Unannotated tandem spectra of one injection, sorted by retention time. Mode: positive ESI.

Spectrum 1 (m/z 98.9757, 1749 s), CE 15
56.2619	75
74.2455	100
83.3443	46
92.1641	100
93.4621	33

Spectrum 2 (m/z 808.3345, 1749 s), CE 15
117.8639	17
161.0789	34
223.0961	25
298.9697	22
372.9843	18
375.0012	100
376.0011	37
413.0165	35
414.0207	18
415.0314	71
416.0358	22
451.0326	30
493.0804	27
653.2059	81
654.2068	58
655.2070	21
773.3002	46
774.3024	42

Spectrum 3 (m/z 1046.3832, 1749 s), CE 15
135.0634	14
136.0651	7
161.0780	13
223.0918	8
771.1561	20
813.7739	8
891.2510	100
892.2324	9
892.2570	79
893.2456	21
893.2630	32
894.2562	8
1011.3486	39
1012.3408	25
1012.3592	14
1013.3463	25
1014.3643	11
1046.3820	23

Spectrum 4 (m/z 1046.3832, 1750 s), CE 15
135.0626	19
159.0622	7
161.0783	11
223.0936	8
771.1525	14
771.1730	7
772.1597	14
773.1652	8
837.1490	14
891.2529	77
892.2538	100
893.2499	57
894.2416	8
894.2578	8
1011.3394	11
1012.3442	35
1013.3434	7
1046.3800	22

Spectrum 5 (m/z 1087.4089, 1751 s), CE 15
58.9086	31
74.0081	33
74.0411	32
75.9190	39
76.0065	33
76.8859	41
79.9902	46
119.0986	33
185.0468	40
213.8749	30
238.0020	100
240.2097	40
543.1783	93
599.1892	49
607.6928	37
951.1364	32
1072.7738	63
1087.4153	34

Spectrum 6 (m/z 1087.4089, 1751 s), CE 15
97.9566	90
149.0349	76
155.0708	82
436.4117	98
449.8154	65
537.6406	65
540.9339	67
660.5792	80
694.6321	73
747.9246	65
834.6841	67
882.5063	65
893.7425	100
946.5710	67
957.4132	63
964.7339	100
1048.9961	88
1072.3314	67

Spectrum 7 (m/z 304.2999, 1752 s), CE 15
91.0545	38
92.0596	6
166.9393	2
193.2376	3
212.2386	71
212.9858	3
213.2417	6
224.9163	3
234.1523	6
239.9237	2
254.0209	4
254.9477	3
261.9140	3
270.1880	28
279.8977	3
285.9728	3
296.9503	2
304.3004	100

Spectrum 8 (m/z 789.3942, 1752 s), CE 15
135.0629	20
312.9536	21
314.9169	100
316.8721	26
352.9020	24
375.0041	57
415.0381	32
416.6923	12
452.0419	11
568.9517	12
617.0385	14
653.2084	35
654.2095	12
655.2026	12
685.3016	12
719.3013	14
773.2883	18
774.2924	43

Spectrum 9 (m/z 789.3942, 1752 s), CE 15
135.0622	26
372.9860	34
375.0021	100
413.0170	92
415.0343	23
475.1453	15
504.0914	16
513.5374	17
533.1099	14
549.1387	19
611.1577	31
613.1682	19
616.2164	25
653.1918	19
653.2113	33
654.1986	19
724.7762	27
773.3017	50

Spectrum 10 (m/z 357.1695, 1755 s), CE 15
76.9904	11
79.0324	18
79.9069	28
91.0545	25
91.0643	15
110.0308	12
110.0978	11
117.8521	13
206.9250	13
254.0810	13
264.7337	11
268.2986	100
269.3042	13
279.9320	15
289.7758	13
320.9023	17
323.9779	15
349.0545	12

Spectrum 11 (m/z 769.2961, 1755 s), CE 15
118.9759	22
248.3011	7
289.1774	7
345.0062	6
345.7615	40
350.4100	6
380.7807	10
493.0821	7
497.3467	7
531.8392	10
536.9471	10
539.3918	8
574.5960	10
581.9340	6
670.2629	6
682.7548	8
684.2578	7
769.2997	100

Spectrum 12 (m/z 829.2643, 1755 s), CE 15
55.0261	61
109.0722	100
121.8400	6
212.9999	6
221.0847	6
226.1005	19
269.8827	6
367.3362	7
372.0663	38
482.2103	8
591.6138	11
618.6757	7
679.4733	6
710.3747	6
712.8534	9
762.2834	12
815.0891	9
829.2672	66

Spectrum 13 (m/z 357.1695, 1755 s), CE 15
67.0744	8
79.9278	62
89.9291	5
91.0550	35
122.9719	16
157.9690	22
179.0357	9
180.0403	8
182.8772	7
195.0264	5
248.1943	6
255.0692	7
255.9250	7
268.2981	100
269.3047	9
280.9243	8
326.9641	7
334.3808	7

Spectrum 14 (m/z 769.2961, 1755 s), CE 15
159.0619	7
285.0516	7
297.1891	6
386.8172	6
401.8702	10
413.0215	13
415.0310	12
448.1838	8
450.2837	6
459.3090	10
492.7712	8
495.4423	17
535.1302	7
576.8455	6
653.3066	12
654.5024	7
769.2874	31
769.3004	100

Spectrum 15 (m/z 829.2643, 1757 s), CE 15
89.0606	9
102.0911	3
107.0297	3
112.8987	3
128.0979	3
239.0014	3
274.0236	4
462.2002	3
496.3929	3
610.3513	3
621.6645	6
633.4335	2
633.9947	5
658.1841	4
815.2333	4
815.5876	5
818.5442	4
829.2681	100

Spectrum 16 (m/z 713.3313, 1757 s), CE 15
99.8612	15
126.9947	7
239.0034	100
240.0049	19
241.0028	14
313.0190	66
314.0193	14
315.0382	27
353.0502	7
355.0672	47
356.0677	22
357.0634	10
357.0722	10
357.0843	30
473.1428	10
475.1602	26
487.7620	8
593.2413	27

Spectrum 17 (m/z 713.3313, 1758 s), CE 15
196.1078	8
239.0034	100
240.0052	23
252.9827	5
313.0206	53
314.0223	6
315.0360	21
316.0337	9
353.0488	6
353.0560	9
355.0663	51
356.0660	14
357.0809	36
358.0768	7
358.0838	11
475.1580	23
504.6159	11
593.2383	6

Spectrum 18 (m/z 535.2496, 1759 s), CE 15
73.0475	9
78.8914	18
78.8988	12
78.9105	11
79.1068	12
147.0667	18
179.0009	100
180.0018	17
180.9972	8
192.9825	12
253.0179	43
254.0164	21
255.0321	81
256.0343	16
265.0205	8
281.0511	83
282.0508	15
297.0784	37

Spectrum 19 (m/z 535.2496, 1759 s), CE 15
147.0662	15
149.0462	12
161.8803	33
176.9860	11
179.0003	96
181.0141	10
194.9924	12
207.0310	11
253.0153	41
254.0163	18
255.0151	11
255.0320	84
256.0315	19
265.0193	12
281.0509	100
282.0492	15
282.0554	16
415.0377	22

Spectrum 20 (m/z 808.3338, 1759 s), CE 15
78.9434	15
161.0770	26
223.0935	27
375.0009	100
376.0030	30
376.9986	23
413.0157	33
415.0332	43
416.0357	16
493.0777	23
533.1156	18
653.2014	78
653.2115	29
654.2077	61
655.2026	25
773.2971	44
774.3010	25
775.3089	15

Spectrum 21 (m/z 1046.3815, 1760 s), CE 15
135.0623	33
161.0779	10
223.0933	10
230.9344	26
772.1504	9
773.1530	15
850.2126	6
891.2491	100
892.2462	44
892.2670	24
893.2517	34
894.2513	15
1011.3320	10
1011.3513	12
1012.3490	22
1013.3339	9
1013.3580	9
1014.3559	6

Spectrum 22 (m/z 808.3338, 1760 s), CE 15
223.0938	25
298.9720	21
372.9858	15
375.0015	100
376.0017	20
413.0165	36
414.0146	30
415.0325	51
416.0334	30
493.0818	21
612.1559	15
653.2034	97
654.2072	52
655.2066	27
773.2907	24
773.3049	22
774.2955	36
775.2996	18

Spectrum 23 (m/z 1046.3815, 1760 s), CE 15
135.0586	6
135.0637	21
161.0786	7
223.0932	15
753.2177	8
771.1550	20
773.1679	9
774.1627	7
891.2549	100
892.2557	97
893.2545	70
894.2558	40
1011.3511	27
1012.3476	31
1013.3439	22
1013.3649	10
1014.3547	7
1046.3823	37

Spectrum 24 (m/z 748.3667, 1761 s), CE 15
78.8949	30
79.0109	18
79.0624	16
239.0037	100
240.0044	41
255.0313	37
297.0790	16
313.0186	48
315.0352	24
353.0500	16
355.0668	65
356.0670	25
357.0846	41
475.1577	32
538.1567	20
593.2382	25
713.3320	45
714.3335	30

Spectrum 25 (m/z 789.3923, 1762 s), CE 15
108.9805	100
201.8951	24
333.9043	24
372.9822	32
374.9961	17
415.0257	16
475.0309	19
485.6605	24
533.1145	18
653.1950	18
654.2040	21
655.1986	19
729.2203	18
730.4780	21
771.5729	19
772.5752	18
774.2905	23
775.3066	26

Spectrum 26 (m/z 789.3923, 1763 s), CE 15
135.0631	26
161.0784	27
298.9721	39
375.0021	67
376.9994	49
413.0113	30
413.0200	27
415.0294	100
533.1009	26
586.7863	26
606.2281	24
653.2038	29
655.2149	28
703.2972	21
709.4489	20
772.5715	20
772.5891	60
774.3032	20

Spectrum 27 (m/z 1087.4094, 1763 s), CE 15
78.8733	52
78.8820	95
78.8905	62
78.8991	100
78.9194	83
78.9386	51
78.9488	69
78.9628	73
79.0016	73
79.0455	65
79.0621	50
79.0669	72
79.0996	72
198.0985	49
615.9558	87
733.1303	85
1002.0536	93
1020.3528	64

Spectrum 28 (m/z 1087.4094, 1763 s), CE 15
69.0632	100
79.8821	22
234.0135	18
383.7140	16
530.8086	25
718.5946	26
734.2415	17
776.9348	19
784.6514	22
814.1555	17
848.5602	16
890.1420	25
921.1219	31
928.8363	27
951.9260	16
966.1920	18
1070.3298	34
1087.4026	71

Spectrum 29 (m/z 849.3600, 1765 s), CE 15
63.0032	44
78.8744	54
78.9504	100
78.9549	48
78.9590	50
78.9975	58
79.0043	99
79.0100	43
79.0699	52
80.0050	61
80.0279	48
80.0325	58
102.8499	43
121.0474	45
123.8787	43
267.0927	56
437.2301	61
745.7917	46

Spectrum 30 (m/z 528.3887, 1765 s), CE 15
104.9805	10
122.9940	27
181.0131	100
182.0107	13
183.0171	12
221.2177	17
223.0590	13
240.9059	10
256.9084	9
312.6760	9
375.2685	14
376.2726	10
451.3064	23
452.3076	15
475.3428	26
476.3402	30
493.3516	65
494.3560	20

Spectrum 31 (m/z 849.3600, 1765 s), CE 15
73.0320	100
99.9367	6
121.0488	10
135.0618	16
136.0626	11
160.0662	8
178.1511	10
298.8535	9
378.1682	33
434.9680	8
460.2428	6
551.0291	12
684.1290	6
709.1083	6
811.6273	10
833.2657	7
834.2941	8
836.2822	6

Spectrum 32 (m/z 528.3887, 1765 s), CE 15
104.9835	17
120.9787	27
122.9927	31
181.0147	100
200.0243	17
223.0602	25
272.9321	21
272.9394	26
273.9381	29
296.9745	25
314.1763	97
375.2738	21
391.2681	31
449.4239	21
475.3412	40
493.3441	19
494.3492	15
494.3579	18

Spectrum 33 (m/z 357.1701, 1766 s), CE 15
91.0543	29
97.0629	11
119.0853	10
122.8844	15
212.0661	17
226.8376	13
233.0877	8
240.9109	6
243.0016	11
263.0150	11
268.3013	100
269.3002	20
269.3078	10
284.3322	8
284.8632	6
295.9430	6
307.1683	5
312.9454	7

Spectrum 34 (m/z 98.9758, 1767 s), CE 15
62.9020	29
74.0374	22
77.9461	26
78.9035	63
78.9376	23
78.9434	44
78.9641	68
78.9885	23
78.9921	23
79.0066	100
79.0502	30
79.0592	78
79.0716	34
79.0827	34
79.0983	64
81.0405	25
82.0921	26
82.1045	32

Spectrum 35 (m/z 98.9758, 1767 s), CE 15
53.0341	100
55.7224	57
63.2168	47
73.0313	80
75.5589	59
84.6401	60
87.5065	50
92.6131	47
96.6213	50

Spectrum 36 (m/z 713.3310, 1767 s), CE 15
78.8924	10
239.0040	100
240.0031	40
241.0024	19
313.0198	70
314.0210	10
315.0375	22
316.0358	18
353.0503	12
355.0648	46
356.0688	21
357.0801	25
358.0813	9
359.0849	10
475.1616	17
476.1604	14
593.2408	15
605.1677	18

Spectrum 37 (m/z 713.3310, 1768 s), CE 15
239.0050	100
240.0054	24
241.0013	9
252.9849	10
313.0202	56
315.0124	5
315.0215	6
315.0346	21
355.0667	31
356.0638	5
357.0648	8
357.0828	34
358.0846	5
361.8922	7
475.1586	14
476.1541	5
593.2428	10
594.2402	6

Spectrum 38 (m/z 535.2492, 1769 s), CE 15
57.0329	18
66.9622	25
72.0253	14
147.0663	30
179.0012	100
180.0020	15
221.0849	13
245.1527	15
253.0168	75
254.0179	21
255.0139	17
255.0330	97
256.0363	16
281.0499	97
282.0510	41
297.0769	33
326.9607	14
503.1067	18

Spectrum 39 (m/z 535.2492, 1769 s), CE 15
58.9596	8
176.9866	10
179.0010	100
181.0007	8
192.9809	8
207.0323	10
253.0166	46
254.0208	21
255.0112	10
255.0323	64
256.0329	17
265.0218	12
281.0502	72
282.0453	8
282.0516	18
297.0794	18
326.9672	9
415.1593	10

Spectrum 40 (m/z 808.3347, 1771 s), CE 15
145.0471	15
161.0777	19
223.0938	23
298.9693	21
375.0011	100
376.0000	18
413.0165	46
415.0345	57
416.0354	18
451.0307	21
493.0837	19
611.1562	19
653.2031	87
654.2056	65
655.2056	26
773.2984	59
774.2980	36
775.2941	16

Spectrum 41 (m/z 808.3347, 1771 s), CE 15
223.0937	30
298.9705	23
375.0020	100
376.0011	31
376.9964	16
413.0164	35
415.0312	60
416.0281	22
451.0344	33
493.0788	24
611.1568	17
653.2021	80
654.2016	36
654.2195	16
655.2023	20
773.2909	45
774.3031	37
775.2992	18

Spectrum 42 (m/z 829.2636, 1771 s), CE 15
56.9541	25
67.0816	24
76.0155	22
85.9007	17
88.1138	18
115.8761	20
192.0189	18
193.0568	28
197.1665	28
285.8194	19
304.7416	31
313.6693	18
412.4517	33
491.8735	34
559.6273	18
598.5291	18
801.5498	19
829.2606	100

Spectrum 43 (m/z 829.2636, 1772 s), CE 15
85.1041	14
163.0558	8
179.7844	11
197.0780	16
251.0266	7
347.1822	21
374.7038	8
494.8206	8
585.7257	14
609.8492	15
635.5215	11
672.6512	14
772.2849	8
775.1362	11
802.1474	10
807.8551	11
829.2554	100
829.2758	37

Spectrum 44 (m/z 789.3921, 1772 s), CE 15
135.0620	52
161.0819	37
173.1510	31
208.0691	31
255.8179	31
327.0052	58
374.9984	43
375.0043	100
393.0144	39
415.0202	42
415.0330	93
500.2449	37
514.5519	32
611.1592	51
612.1612	36
653.2011	66
773.2874	45
782.3533	47

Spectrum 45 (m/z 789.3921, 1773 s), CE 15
121.0485	28
135.0627	39
159.0645	19
222.9570	19
223.0935	53
313.9865	25
357.8663	100
375.0065	75
378.8717	15
391.0193	25
413.0187	17
415.0345	27
491.0714	43
494.0930	17
599.2884	20
637.7695	16
654.2100	34
773.3092	17

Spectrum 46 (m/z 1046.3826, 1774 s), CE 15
135.0621	50
197.0777	11
223.0940	9
670.0760	12
771.1507	11
773.1828	10
774.1755	12
891.2560	100
892.2363	22
892.2570	93
893.2532	93
894.2458	10
1011.3472	44
1012.3406	27
1012.3623	19
1013.3538	25
1013.3721	11
1046.3792	30

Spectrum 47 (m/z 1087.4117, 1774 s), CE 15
70.9301	56
71.0571	58
128.1711	67
132.0484	78
290.7921	71
343.9055	57
506.1938	69
579.9258	56
582.1286	53
625.1057	74
667.5156	53
837.5143	100
976.2087	66
981.7692	60
1044.3505	58
1057.6987	59
1079.8126	71
1087.4276	75

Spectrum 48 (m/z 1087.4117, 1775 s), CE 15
155.0725	71
169.1932	84
301.0027	43
326.7765	75
377.3391	66
424.0901	57
560.8786	45
625.7413	77
684.2610	59
738.7418	46
889.8738	45
891.3427	80
919.0670	46
979.0746	88
991.3897	57
992.0151	59
1070.3439	98
1087.4119	100

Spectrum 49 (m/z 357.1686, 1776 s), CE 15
51.0061	16
60.0607	11
79.0735	11
79.9798	13
80.9550	22
82.9136	21
86.9774	17
91.0551	16
99.9188	14
100.1280	11
117.8709	18
207.1757	12
241.8803	14
250.3093	12
255.8478	13
257.1833	13
268.3000	100
306.1262	13

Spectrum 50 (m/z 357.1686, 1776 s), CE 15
78.0316	6
91.0517	27
91.0555	6
118.9983	6
128.0871	7
236.8175	8
236.9111	13
244.9373	4
253.3023	9
268.2921	21
268.2989	100
269.3040	17
296.9211	4
312.9456	13
313.9504	7
327.9841	5
328.9626	8
331.2939	4

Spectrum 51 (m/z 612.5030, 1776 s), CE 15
81.0900	62
84.9140	45
85.9228	45
116.8871	45
128.0304	54
133.0826	53
152.8256	51
152.9615	47
180.1662	100
226.0618	45
251.8330	62
251.8607	51
263.0966	51
279.0501	85
355.0623	45
381.9335	54
595.4767	92
612.5035	53

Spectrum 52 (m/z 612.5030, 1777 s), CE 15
85.1030	40
89.0606	29
129.1678	71
141.1582	55
177.1105	23
314.0167	27
315.9977	25
327.2484	27
355.0686	36
357.1512	26
359.0854	31
372.2645	27
455.9926	24
468.0659	55
595.4807	33
596.4758	29
598.4781	30
612.5082	100

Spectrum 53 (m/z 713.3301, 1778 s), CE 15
86.0561	7
239.0040	100
240.0046	15
241.0012	10
313.0193	30
313.0258	10
314.0201	9
315.0345	23
355.0611	26
355.0710	18
356.0708	9
357.0654	8
357.0815	16
358.0838	8
359.0822	13
396.7143	13
473.1416	7
593.2362	7

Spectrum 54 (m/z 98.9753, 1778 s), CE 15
54.1473	22
56.5510	38
73.2795	21
84.9655	100
85.8923	34

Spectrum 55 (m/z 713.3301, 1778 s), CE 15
239.0048	100
240.0040	21
241.0020	11
252.9810	6
313.0193	57
314.0182	9
315.0363	15
316.0386	9
341.0556	10
353.0533	13
355.0658	64
356.0709	15
357.0638	16
357.0806	23
359.0809	6
473.1441	12
475.1611	15
476.1605	8

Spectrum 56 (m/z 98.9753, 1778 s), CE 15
50.6595	89
52.0881	100

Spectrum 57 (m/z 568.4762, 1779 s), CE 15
63.9062	76
73.9889	62
83.8876	63
89.0604	78
111.9880	89
121.9212	57
165.9093	82
251.1018	57
255.0361	63
282.1548	61
289.7643	59
322.1629	57
350.0142	57
416.5008	80
470.1767	61
523.4435	100
551.4517	99
560.0316	71

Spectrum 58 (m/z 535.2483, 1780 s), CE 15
147.0645	12
179.0009	43
180.0011	8
184.0061	100
192.9817	7
217.0729	6
253.0165	50
254.0164	19
255.0333	35
256.0308	18
281.0496	46
282.0538	10
297.0810	10
298.0797	9
326.9634	12
415.0344	9
441.7776	11
503.0959	6

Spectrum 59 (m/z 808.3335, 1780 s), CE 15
161.0783	37
223.0944	26
298.9693	21
375.0018	83
376.0010	42
376.9993	23
413.0153	35
415.0346	56
416.0344	23
493.0752	31
512.1741	49
611.1588	24
653.2080	100
654.2040	44
655.1960	20
773.2967	76
774.2968	24
775.2972	31

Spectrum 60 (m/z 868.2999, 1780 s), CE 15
198.8815	31
372.9181	38
448.9373	23
448.9486	32
449.9494	24
490.9954	77
491.9956	36
551.0340	47
611.0895	100
612.0943	58
613.0896	35
614.0876	28
833.2488	30
833.2769	56
834.2686	53
835.2583	47
851.2748	42
852.2744	39

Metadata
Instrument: Waters SYNAPT G2-S
